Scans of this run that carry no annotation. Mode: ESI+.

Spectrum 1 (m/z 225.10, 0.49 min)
ProductMz = 122.0195,156.9751,162.0343,168.9667,178.9713,180.9757,186.9775,194.9658,196.9619,201.9733,214.9726,222.9614
Relative intensity = 4,3,4,6,7,3,16,4,92,3,100,12

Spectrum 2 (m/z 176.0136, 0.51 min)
ProductMz = 78.9972,97.0076,106.9919,125.0025,148.0185,158.0029,176.0134
Relative intensity = 5,27,42,100,4,23,14

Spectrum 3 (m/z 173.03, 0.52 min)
ProductMz = 97.0078,99.0034,122.0194,132.0037,149.9406,150.0144
Relative intensity = 7,12,69,19,3,100

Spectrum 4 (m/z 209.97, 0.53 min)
ProductMz = 78.9973,97.0077,120.0236,130.0081,148.0186,174.9840,176.9823,184.9828,186.9654,186.9804,187.0180
Relative intensity = 5,36,24,57,100,4,3,4,6,9,7

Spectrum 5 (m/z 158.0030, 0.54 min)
ProductMz = 78.9972,97.0076,106.9919,125.0024
Relative intensity = 25,47,88,100

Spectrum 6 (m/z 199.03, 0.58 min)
ProductMz = 78.9972,97.0076,106.9919,125.0024,158.0029,176.0134
Relative intensity = 5,20,45,100,41,23

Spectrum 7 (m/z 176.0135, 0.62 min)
ProductMz = 78.9972,97.0076,106.9919,125.0025,148.0185,158.0030,176.0134
Relative intensity = 5,26,39,100,4,23,15

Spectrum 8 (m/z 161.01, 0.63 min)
ProductMz = 78.9972,97.0077,102.0130,120.0236,137.9897,138.0338
Relative intensity = 4,20,4,44,100,5

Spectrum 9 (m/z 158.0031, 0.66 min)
ProductMz = 78.9972,97.0076,106.9919,125.0024
Relative intensity = 9,46,44,100

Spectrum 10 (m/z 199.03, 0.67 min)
ProductMz = 78.9972,97.0077,106.9920,125.0026,158.0031,176.0136
Relative intensity = 4,19,40,100,45,30

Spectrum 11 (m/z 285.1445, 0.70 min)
ProductMz = 197.0921,212.9321,214.9291,224.1158,225.9120,230.9420,233.9616,238.9488,239.1013,239.1393,242.9664,243.8537,243.8786,243.9216,245.1121,247.8713,247.9587,249.9526,252.1098,256.8330,256.9403,256.9637,258.9583,261.8184,261.8881,261.9312,261.9566,268.9398,270.1201,270.9612,272.9547,273.9323,274.9499,277.9471,282.9377,285.1446
Relative intensity = 13,26,14,3,4,4,3,4,8,7,3,15,12,4,3,3,26,3,6,8,4,34,19,4,10,9,13,3,11,20,10,3,13,4,18,100

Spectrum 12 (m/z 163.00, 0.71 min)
ProductMz = 78.9973,88.9686,97.0077,102.0131,111.0234,114.9716,120.0237,122.0194,128.9509,139.9868,146.9615
Relative intensity = 5,3,23,4,3,4,41,7,20,100,17

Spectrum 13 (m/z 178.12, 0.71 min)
ProductMz = 78.9973,84.9300,88.0216,90.9479,91.0544,95.8989,97.0078,103.9484,106.9921,108.9964,113.9638,114.9655,119.0493,119.9511,120.0235,120.9513,125.0027,127.0069,128.9509,129.9523,131.9743,137.0200,137.9899,141.0148,143.9674,146.9616,147.9630,150.0266,153.9370,154.9364,155.0051,155.0304,160.0073,164.0299,172.9471,178.1229
Relative intensity = 5,7,4,7,10,5,30,5,19,12,11,4,31,5,4,14,56,33,4,8,9,8,6,11,5,6,9,5,12,22,4,66,14,5,6,100

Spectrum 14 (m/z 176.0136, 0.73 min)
ProductMz = 78.9972,97.0076,106.9919,125.0025,148.0185,158.0029,176.0134
Relative intensity = 5,28,43,100,4,23,13

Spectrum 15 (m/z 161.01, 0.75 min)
ProductMz = 78.9972,83.9299,97.0077,102.0130,119.9510,120.0237,137.9898,138.0342
Relative intensity = 4,3,23,4,7,47,100,85

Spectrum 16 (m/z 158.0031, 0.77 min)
ProductMz = 78.9972,97.0076,106.9919,125.0024
Relative intensity = 17,45,65,100

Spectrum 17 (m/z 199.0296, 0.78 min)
ProductMz = 78.9972,97.0077,106.9920,125.0026,158.0031,176.0135
Relative intensity = 4,19,40,100,43,28

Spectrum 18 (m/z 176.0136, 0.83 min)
ProductMz = 78.9971,97.0076,106.9919,125.0024,148.0184,158.0029,176.0134
Relative intensity = 5,27,42,100,4,24,14

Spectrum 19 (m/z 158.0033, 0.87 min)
ProductMz = 78.9971,97.0075,106.9918,125.0023
Relative intensity = 16,47,69,100

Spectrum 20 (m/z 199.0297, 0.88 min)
ProductMz = 78.9972,97.0077,106.9920,125.0026,158.0031,176.0135
Relative intensity = 4,19,41,100,45,28

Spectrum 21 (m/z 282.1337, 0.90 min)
ProductMz = 80.0497,93.0702,94.0653,105.0699,107.0858,111.0805,120.0812,131.0857,132.0811,149.0964,151.0756,160.0757,176.1076,178.0865,191.1069,194.1179,206.0824,212.9325,218.1183,222.1129,222.9615,224.0921,230.9430,235.9926,236.1284,240.1233,240.9274,240.9736,247.9594,254.0039,256.9645,258.9373,263.9872,264.1231,270.9622,282.1338
Relative intensity = 2,1,2,2,2,2,2,2,2,8,8,3,2,15,6,10,2,8,2,3,5,14,2,5,28,6,3,2,2,3,2,2,2,2,2,100

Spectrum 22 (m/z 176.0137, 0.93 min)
ProductMz = 78.9972,97.0076,106.9919,125.0024,148.0184,158.0029,176.0134
Relative intensity = 5,26,43,100,4,23,12

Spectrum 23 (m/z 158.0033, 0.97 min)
ProductMz = 78.9971,97.0075,106.9918,125.0024
Relative intensity = 15,45,64,100

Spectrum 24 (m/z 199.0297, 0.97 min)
ProductMz = 78.9972,97.0077,106.9920,125.0026,158.0031,176.0136
Relative intensity = 4,19,41,100,43,28

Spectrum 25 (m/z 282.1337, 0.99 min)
ProductMz = 80.0497,81.0338,86.0966,94.0653,99.0441,105.0700,107.0857,111.0808,117.0548,131.0856,132.0809,149.0964,151.0756,160.0757,164.0708,172.0607,176.1074,178.0866,190.1227,191.1067,194.1178,206.0809,212.9329,218.1179,222.1126,222.9615,224.0922,235.9927,236.1284,240.1230,240.9275,254.0033,256.9654,264.1233,277.1104,282.1338
Relative intensity = 2,6,1,2,2,3,2,2,3,2,2,9,9,3,2,1,2,14,1,5,11,2,4,2,3,4,13,3,28,6,2,2,1,2,2,100

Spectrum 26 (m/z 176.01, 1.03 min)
ProductMz = 78.9972,97.0076,106.9919,125.0024,148.0185,158.0029,176.0134
Relative intensity = 5,27,43,100,4,23,13

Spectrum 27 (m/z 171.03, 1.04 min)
ProductMz = 78.9973,97.0077,102.0131,120.0237,130.0081,148.0186
Relative intensity = 9,79,3,45,58,100

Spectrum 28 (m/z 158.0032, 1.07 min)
ProductMz = 78.9971,97.0075,106.9918,125.0023
Relative intensity = 14,45,62,100

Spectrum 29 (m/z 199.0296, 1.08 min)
ProductMz = 78.9972,97.0077,106.9920,125.0026,158.0030,176.0135
Relative intensity = 4,19,41,100,43,29

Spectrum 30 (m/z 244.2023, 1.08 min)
ProductMz = 83.0857,86.0966,100.1122,117.1389,128.0708,156.0768,209.1652,227.1759,229.9563,244.2023
Relative intensity = 3,4,92,5,5,3,30,24,4,100

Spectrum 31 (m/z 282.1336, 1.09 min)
ProductMz = 80.0499,94.0650,105.0703,107.0856,111.0802,120.0810,126.0551,131.0860,132.0811,134.0968,136.0620,149.0964,151.0757,160.0758,176.1067,178.0866,191.1066,194.1178,206.0819,209.1176,212.9328,218.1180,222.1129,222.9616,224.0922,235.9930,236.1285,240.1235,240.9268,241.0646,247.9586,254.0032,258.9375,259.0754,264.1243,282.1340
Relative intensity = 2,2,2,2,2,1,1,2,3,1,6,8,9,3,2,15,6,11,1,1,5,3,3,4,13,5,29,6,2,3,2,3,1,2,3,100

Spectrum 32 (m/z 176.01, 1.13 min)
ProductMz = 78.9972,97.0076,106.9919,125.0025,148.0184,158.0029,176.0134
Relative intensity = 5,28,43,100,4,23,13

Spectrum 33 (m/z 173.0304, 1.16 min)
ProductMz = 90.9033,97.0077,99.0033,122.0193,131.9299,132.0037,149.9406,150.0143
Relative intensity = 10,3,12,65,7,20,26,100

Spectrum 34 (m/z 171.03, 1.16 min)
ProductMz = 78.9973,97.0077,102.0130,120.0237,130.0081,148.0186
Relative intensity = 10,79,3,46,57,100

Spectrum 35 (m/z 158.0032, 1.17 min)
ProductMz = 78.9972,97.0076,106.9918,125.0024
Relative intensity = 16,46,62,100

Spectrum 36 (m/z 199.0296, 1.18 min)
ProductMz = 78.9972,97.0077,106.9920,125.0026,158.0031,176.0135
Relative intensity = 4,19,41,100,44,28

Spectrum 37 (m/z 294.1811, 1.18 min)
ProductMz = 84.0446,84.0810,101.1075,120.0809,129.1024,130.0501,130.0865,131.0493,147.0766,147.1130,165.1027,277.1184,277.1546
Relative intensity = 8,100,5,94,27,41,4,3,60,9,5,7,9

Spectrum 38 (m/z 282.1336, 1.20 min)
ProductMz = 80.0499,93.0700,94.0653,105.0698,107.0856,111.0803,131.0856,132.0812,136.0620,149.0963,150.0780,151.0756,160.0760,163.1126,172.0607,176.1069,178.0865,191.1068,194.1179,212.9325,218.1173,222.1124,222.9614,224.0923,227.0499,235.9931,236.1284,240.1237,240.9263,241.0660,254.0033,256.9637,263.9882,264.0875,264.1201,282.1339
Relative intensity = 1,1,1,2,2,2,2,3,6,7,2,9,4,1,1,2,15,5,10,5,2,3,4,12,2,4,30,6,2,2,3,1,1,1,2,100

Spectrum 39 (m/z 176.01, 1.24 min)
ProductMz = 78.9971,97.0076,106.9919,125.0024,148.0184,158.0029,176.0134
Relative intensity = 5,26,42,100,4,23,13

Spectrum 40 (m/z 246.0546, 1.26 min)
ProductMz = 88.0395,94.0288,95.0605,97.0761,109.0762,111.0554,135.0792,138.1027,152.0820,159.0228,161.0392,177.0339,179.0498,200.0490,205.0290,218.0598,222.9322,223.0396,246.0545
Relative intensity = 2,2,17,5,4,12,3,29,6,4,5,2,4,59,15,4,3,9,100

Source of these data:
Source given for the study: Pseudonitzschia
Instrument: Q-Exactive
Setting: coastal seawater site
Extract: unfiltered
Material: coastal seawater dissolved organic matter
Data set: Pseudonitzschia Metabolomes
Accession: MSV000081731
